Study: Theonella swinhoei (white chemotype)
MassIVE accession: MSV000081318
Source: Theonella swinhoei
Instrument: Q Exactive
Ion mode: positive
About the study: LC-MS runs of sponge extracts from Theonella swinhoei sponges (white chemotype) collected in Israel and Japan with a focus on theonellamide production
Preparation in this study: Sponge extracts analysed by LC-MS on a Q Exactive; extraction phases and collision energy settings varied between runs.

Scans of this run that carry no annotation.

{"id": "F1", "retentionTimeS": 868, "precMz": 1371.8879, "peak_mz": [141.0124, 476.4837, 694.2659, 1371.8920], "relInt": [52, 58, 79, 1000]}

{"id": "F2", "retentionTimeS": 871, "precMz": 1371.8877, "peak_mz": [108.9695, 147.1125, 172.9742, 472.2426, 480.9246, 580.2338, 600.8656, 606.1357, 664.6578, 711.7996, 951.5809, 1043.4860, 1371.8961], "relInt": [44, 47, 45, 53, 49, 54, 51, 51, 58, 53, 50, 58, 1000]}

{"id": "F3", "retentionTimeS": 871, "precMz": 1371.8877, "peak_mz": [166.7908, 407.9773, 504.7943, 576.9764, 609.8325, 630.5275, 1305.2205, 1371.8933], "relInt": [78, 89, 101, 80, 79, 84, 88, 1000]}

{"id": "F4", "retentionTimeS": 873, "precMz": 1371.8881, "peak_mz": [120.8640, 307.1766, 466.4847, 477.7577, 671.6907, 1028.9675, 1043.6606, 1127.4166, 1371.8793], "relInt": [50, 54, 52, 59, 64, 58, 77, 67, 1000]}

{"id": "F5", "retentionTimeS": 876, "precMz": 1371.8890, "peak_mz": [410.4147, 944.4081, 1221.5543, 1371.8867], "relInt": [46, 48, 47, 1000]}

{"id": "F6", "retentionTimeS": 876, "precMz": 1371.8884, "peak_mz": [208.9161, 292.1303, 296.2348, 321.9482, 472.5367, 487.5207, 835.6161, 1371.8879], "relInt": [71, 62, 71, 68, 80, 79, 93, 1000]}

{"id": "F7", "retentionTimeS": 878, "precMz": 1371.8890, "peak_mz": [172.1283, 247.0475, 269.1518, 454.7562, 460.1872, 497.8285, 526.6299, 728.7148, 846.0361, 1107.7887, 1275.2955, 1371.8837], "relInt": [160, 147, 155, 171, 165, 175, 167, 152, 161, 184, 163, 1000]}

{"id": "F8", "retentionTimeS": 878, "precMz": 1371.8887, "peak_mz": [450.0604, 657.2430, 1157.0208, 1371.8789], "relInt": [37, 39, 37, 1000]}

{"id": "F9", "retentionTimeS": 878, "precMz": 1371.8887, "peak_mz": [101.0823, 127.6151, 142.5462, 250.0623, 1371.8910], "relInt": [39, 49, 38, 53, 1000]}

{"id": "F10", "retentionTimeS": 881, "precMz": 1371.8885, "peak_mz": [168.1725, 510.3198, 541.6135, 678.5464, 935.0485, 1371.8881], "relInt": [24, 43, 29, 37, 37, 1000]}

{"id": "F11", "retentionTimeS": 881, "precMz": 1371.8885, "peak_mz": [100.9920, 120.1076, 124.9095, 223.2778, 365.9480, 579.7494, 747.8939, 932.7665, 1371.8798], "relInt": [123, 132, 125, 120, 130, 158, 153, 133, 1000]}

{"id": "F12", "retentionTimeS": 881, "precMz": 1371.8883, "peak_mz": [255.2860, 519.2708, 677.4134, 1371.8846], "relInt": [36, 34, 44, 1000]}

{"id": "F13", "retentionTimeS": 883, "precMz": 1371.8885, "peak_mz": [249.3061, 260.7594, 335.9607, 450.0115, 731.9348, 733.4576, 862.6176, 881.5184, 955.3500, 1148.8953, 1235.2686, 1371.8876], "relInt": [30, 34, 26, 27, 25, 28, 29, 29, 26, 30, 34, 1000]}

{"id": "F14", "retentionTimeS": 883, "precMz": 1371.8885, "peak_mz": [208.7529, 496.6916, 884.1536, 1371.9042], "relInt": [119, 141, 117, 1000]}

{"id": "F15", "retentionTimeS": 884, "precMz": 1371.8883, "peak_mz": [159.0934, 332.0055, 651.8003, 717.4509, 1371.8882], "relInt": [34, 39, 37, 40, 1000]}

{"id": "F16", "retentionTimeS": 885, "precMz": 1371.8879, "peak_mz": [121.9665, 259.1837, 439.4539, 640.0011, 771.8200, 1371.8833], "relInt": [25, 30, 27, 27, 32, 1000]}

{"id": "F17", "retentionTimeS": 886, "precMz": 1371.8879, "peak_mz": [117.1549, 122.9172, 243.7661, 509.3427, 582.1863, 600.7531, 677.4229, 686.1287, 758.1418, 1232.3263, 1303.8276, 1371.9003], "relInt": [124, 140, 123, 151, 145, 166, 162, 125, 153, 157, 146, 1000]}

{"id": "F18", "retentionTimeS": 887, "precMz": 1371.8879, "peak_mz": [113.0643, 197.8549, 239.7350, 436.8300, 723.7606, 812.5070, 1087.6656, 1371.8887], "relInt": [35, 31, 37, 40, 35, 37, 45, 1000]}

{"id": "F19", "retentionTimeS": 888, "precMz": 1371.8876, "peak_mz": [263.8484, 410.0019, 1087.6443, 1371.8892], "relInt": [25, 24, 39, 1000]}

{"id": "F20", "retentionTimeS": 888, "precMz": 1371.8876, "peak_mz": [180.9722, 354.2281, 1336.8657, 1371.8884], "relInt": [127, 100, 127, 1000]}

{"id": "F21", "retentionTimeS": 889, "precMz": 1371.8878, "peak_mz": [104.1074, 239.7667, 347.7356, 421.2994, 452.7920, 677.4148, 837.7909, 920.6138, 1371.8835], "relInt": [26, 30, 29, 30, 36, 43, 31, 41, 1000]}

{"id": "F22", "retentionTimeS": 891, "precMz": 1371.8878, "peak_mz": [272.9785, 303.7206, 664.0424, 953.6517, 1087.6489, 1371.8842], "relInt": [21, 21, 25, 30, 43, 1000]}

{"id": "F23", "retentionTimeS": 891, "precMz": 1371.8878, "peak_mz": [96.0383, 269.9701, 306.9334, 310.2440, 384.7815, 744.1852, 748.0696, 1371.8958], "relInt": [70, 73, 69, 77, 88, 94, 86, 1000]}

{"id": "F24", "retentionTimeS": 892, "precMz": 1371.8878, "peak_mz": [484.0110, 677.4172, 680.4489, 937.8049, 954.9081, 1087.6404, 1350.6082, 1371.8893], "relInt": [33, 50, 42, 39, 34, 42, 33, 1000]}

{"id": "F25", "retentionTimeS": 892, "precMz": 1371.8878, "peak_mz": [210.8658, 373.2366, 397.3273, 1213.2681], "relInt": [842, 893, 809, 1000]}

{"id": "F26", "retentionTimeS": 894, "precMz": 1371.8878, "peak_mz": [117.8965, 394.1451, 410.6559, 531.2785, 677.4239, 717.4641, 1015.2032, 1087.6594, 1371.8883], "relInt": [15, 16, 14, 14, 18, 22, 15, 27, 1000]}

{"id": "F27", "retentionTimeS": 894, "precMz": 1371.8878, "peak_mz": [793.8438, 1027.0667, 1206.9917, 1337.7197, 1371.8870], "relInt": [35, 31, 30, 35, 1000]}

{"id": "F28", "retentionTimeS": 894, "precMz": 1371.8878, "peak_mz": [104.6427, 118.3165, 145.2041, 190.4551, 436.5107, 1371.8916], "relInt": [122, 110, 114, 124, 129, 1000]}

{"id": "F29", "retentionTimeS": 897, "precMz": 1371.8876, "peak_mz": [165.0437, 185.7772, 202.9057, 492.2245, 612.7277, 717.4584, 983.1407, 1199.0984, 1302.8472, 1371.8912], "relInt": [22, 22, 21, 26, 22, 31, 28, 30, 31, 1000]}

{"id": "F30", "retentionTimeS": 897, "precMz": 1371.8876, "peak_mz": [102.0599, 143.0087, 443.3850, 470.3856, 653.3634, 717.4522, 1296.4526, 1371.8884], "relInt": [29, 28, 31, 33, 34, 34, 35, 1000]}

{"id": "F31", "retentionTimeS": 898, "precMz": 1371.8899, "peak_mz": [133.0458, 562.0157, 717.4521, 1371.8948], "relInt": [92, 95, 183, 1000]}

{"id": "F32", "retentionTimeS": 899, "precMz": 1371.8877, "peak_mz": [227.9644, 354.3485, 583.8317, 677.4175, 1087.6511, 1106.1475, 1371.8883], "relInt": [25, 26, 23, 24, 32, 30, 1000]}

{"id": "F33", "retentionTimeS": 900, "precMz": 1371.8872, "peak_mz": [111.0211, 122.9068, 125.0618, 235.7744, 377.3360, 556.8113, 637.7371, 677.4167, 816.2307, 1371.8870], "relInt": [32, 37, 38, 31, 41, 45, 37, 47, 41, 1000]}

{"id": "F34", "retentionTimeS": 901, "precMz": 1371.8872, "peak_mz": [147.1524, 198.1422, 218.0460, 627.8253, 649.8646, 796.7946, 821.0107, 1064.9338, 1183.4728, 1290.5046, 1371.8748], "relInt": [122, 134, 124, 139, 122, 124, 131, 136, 141, 131, 1000]}

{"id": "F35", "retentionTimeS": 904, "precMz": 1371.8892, "peak_mz": [125.9328, 201.2137, 260.1793, 411.0981, 497.7948, 520.5985, 591.2891, 651.9783, 1371.8909], "relInt": [39, 35, 31, 31, 34, 31, 33, 37, 1000]}

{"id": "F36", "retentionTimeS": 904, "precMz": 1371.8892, "peak_mz": [118.8796, 173.8269, 198.1953, 302.7176, 435.5353, 497.8581, 638.3439, 751.2190, 816.9850, 1289.6075, 1371.8864], "relInt": [36, 38, 43, 40, 43, 46, 45, 39, 46, 58, 1000]}

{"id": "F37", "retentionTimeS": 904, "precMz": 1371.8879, "peak_mz": [150.9096, 153.0287, 280.0332, 363.2795, 592.7517, 625.9188, 1371.8765], "relInt": [152, 137, 166, 154, 181, 188, 1000]}

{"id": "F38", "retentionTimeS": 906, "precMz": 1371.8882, "peak_mz": [201.0444, 233.2099, 598.4846, 702.0641, 735.8338, 1244.8832, 1371.8887], "relInt": [38, 45, 46, 46, 47, 53, 1000]}

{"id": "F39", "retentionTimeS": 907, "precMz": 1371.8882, "peak_mz": [118.9872, 143.9100, 159.8974, 174.1737, 294.7669, 338.1562, 353.0357, 564.3536, 692.8904, 1371.8818], "relInt": [50, 46, 50, 55, 59, 52, 53, 63, 63, 1000]}

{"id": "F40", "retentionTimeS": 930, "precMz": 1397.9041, "peak_mz": [113.0350, 128.8850, 471.9072, 494.4691, 495.3199, 527.4347, 570.8754, 785.3109, 1397.9017], "relInt": [42, 44, 50, 51, 52, 45, 55, 53, 1000]}

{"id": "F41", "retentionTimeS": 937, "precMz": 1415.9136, "peak_mz": [154.0190, 255.2517, 390.2438, 490.9215, 554.4350, 684.0431, 844.9656, 932.7042, 1036.8024, 1232.9706, 1413.8922, 1415.9174], "relInt": [55, 60, 66, 69, 75, 68, 77, 73, 65, 78, 147, 1000]}

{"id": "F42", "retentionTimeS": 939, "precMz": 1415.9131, "peak_mz": [108.0433, 215.8556, 270.8985, 469.3569, 580.9128, 652.9215, 838.9089, 1415.9149], "relInt": [70, 69, 72, 73, 82, 68, 102, 1000]}

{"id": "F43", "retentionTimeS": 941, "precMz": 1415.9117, "peak_mz": [180.7802, 233.0525, 239.7483, 433.8415, 605.0847, 704.5076, 855.0927, 936.8144, 1132.6976, 1413.8926, 1415.9121], "relInt": [47, 41, 53, 57, 49, 52, 52, 62, 64, 104, 1000]}

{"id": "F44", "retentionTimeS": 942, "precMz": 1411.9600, "peak_mz": [106.1256, 183.1361, 223.1690, 263.2009, 344.7486, 355.0764, 410.4485, 415.4348, 717.4474, 719.6655, 1159.6343, 1195.5768, 1304.9639], "relInt": [245, 285, 1000, 407, 216, 226, 241, 313, 404, 275, 267, 287, 277]}

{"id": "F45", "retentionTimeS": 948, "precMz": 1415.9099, "peak_mz": [114.0790, 202.8131, 255.2055, 534.4208, 721.4598, 786.9514, 800.4025, 1131.6859, 1138.5416, 1155.3826, 1269.8329, 1415.9155], "relInt": [35, 34, 35, 36, 38, 39, 44, 43, 42, 35, 49, 1000]}

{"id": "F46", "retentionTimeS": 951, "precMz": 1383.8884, "peak_mz": [152.1866, 161.1296, 677.9836, 1383.8867], "relInt": [42, 45, 52, 1000]}

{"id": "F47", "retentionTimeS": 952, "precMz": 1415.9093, "peak_mz": [225.9515, 480.3633, 635.1223, 748.0214, 845.0384, 1131.6547, 1415.9158], "relInt": [29, 28, 28, 31, 26, 33, 1000]}

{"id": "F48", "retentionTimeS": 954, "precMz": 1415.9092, "peak_mz": [232.1347, 395.3152, 414.4359, 522.6517, 574.1922, 717.4573, 721.4492, 829.7053, 1131.6826, 1174.6846, 1250.1550, 1413.9072, 1415.9110], "relInt": [20, 20, 21, 21, 21, 27, 46, 24, 24, 21, 24, 115, 1000]}

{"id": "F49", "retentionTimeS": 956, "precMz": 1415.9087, "peak_mz": [150.9259, 238.1719, 495.3315, 921.4999, 1241.4739, 1415.9113], "relInt": [30, 27, 35, 31, 34, 1000]}

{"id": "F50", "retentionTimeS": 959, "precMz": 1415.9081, "peak_mz": [134.8403, 139.1129, 215.9479, 486.0349, 717.4550, 1413.8834, 1415.9124], "relInt": [23, 26, 24, 25, 29, 124, 1000]}

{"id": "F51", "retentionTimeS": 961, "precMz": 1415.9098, "peak_mz": [209.8869, 330.3941, 583.2300, 620.4213, 677.7550, 1415.9049], "relInt": [37, 38, 35, 40, 41, 1000]}

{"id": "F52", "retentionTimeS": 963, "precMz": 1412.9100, "peak_mz": [125.0367, 133.1024, 199.8190, 212.2399, 270.8306, 300.2523, 311.1523, 339.9565, 436.7439, 717.4514, 718.4567, 722.6451, 1190.8276, 1392.2286, 1412.9209], "relInt": [30, 37, 34, 32, 32, 35, 43, 34, 32, 57, 52, 41, 41, 53, 1000]}

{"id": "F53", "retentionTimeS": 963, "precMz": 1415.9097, "peak_mz": [118.0083, 130.9942, 134.9937, 156.8751, 588.0800, 594.7664, 679.4961, 841.9000, 854.6905, 955.4059, 1413.8915, 1415.9060], "relInt": [36, 41, 35, 38, 43, 39, 40, 39, 41, 39, 244, 1000]}

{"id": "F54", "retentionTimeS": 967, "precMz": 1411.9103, "peak_mz": [223.1691, 329.1723, 465.7781, 495.3302, 717.4562, 718.4616, 1127.6847, 1348.1110, 1411.9214], "relInt": [24, 21, 19, 22, 104, 26, 28, 21, 1000]}

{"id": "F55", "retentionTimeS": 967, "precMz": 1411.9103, "peak_mz": [101.1228, 212.7568, 476.0779, 717.4508, 718.4549, 1127.6802, 1411.9246], "relInt": [29, 27, 31, 115, 42, 115, 1000]}

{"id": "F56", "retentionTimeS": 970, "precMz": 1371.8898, "peak_mz": [114.1246, 187.1876, 225.9516, 284.9045, 407.3073, 449.7795, 1087.6329, 1371.8893], "relInt": [28, 31, 25, 26, 31, 29, 39, 1000]}

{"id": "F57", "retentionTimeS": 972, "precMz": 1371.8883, "peak_mz": [138.9753, 398.2836, 406.9773, 463.1606, 595.7687, 633.3151, 869.6424, 1107.7111, 1371.8911], "relInt": [29, 38, 34, 35, 37, 35, 37, 38, 1000]}

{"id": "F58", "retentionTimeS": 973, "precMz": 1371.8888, "peak_mz": [170.1881, 346.7340, 495.3250, 691.4403, 761.7706, 962.6539, 1371.8900], "relInt": [19, 25, 25, 28, 29, 30, 1000]}

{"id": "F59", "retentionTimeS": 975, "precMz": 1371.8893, "peak_mz": [274.0114, 703.4377, 705.4535, 1100.9613, 1174.7744, 1290.7639, 1371.8896], "relInt": [23, 53, 32, 26, 36, 26, 1000]}

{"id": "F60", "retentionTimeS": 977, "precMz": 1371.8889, "peak_mz": [362.7227, 691.4396, 703.4369, 1087.6606, 1088.6576, 1154.7167, 1371.8890], "relInt": [15, 30, 55, 19, 23, 19, 1000]}

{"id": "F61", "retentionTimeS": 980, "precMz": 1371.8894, "peak_mz": [123.1321, 159.9666, 166.8726, 227.2355, 317.1979, 542.9072, 691.4399, 703.4379, 790.1162, 1087.6769, 1116.2814, 1313.4991, 1371.8898], "relInt": [16, 15, 15, 16, 15, 17, 28, 23, 16, 19, 20, 19, 1000]}

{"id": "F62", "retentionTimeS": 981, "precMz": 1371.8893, "peak_mz": [315.8224, 691.4430, 692.4446, 703.4437, 939.1965, 1087.6525, 1296.6764, 1371.8878], "relInt": [11, 42, 13, 18, 13, 16, 13, 1000]}

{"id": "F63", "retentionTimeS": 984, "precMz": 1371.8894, "peak_mz": [102.9886, 318.8126, 341.0164, 481.3117, 495.3329, 500.3857, 691.4377, 703.4382, 1087.6556, 1088.6526, 1371.8877], "relInt": [14, 15, 14, 20, 15, 16, 33, 21, 26, 20, 1000]}
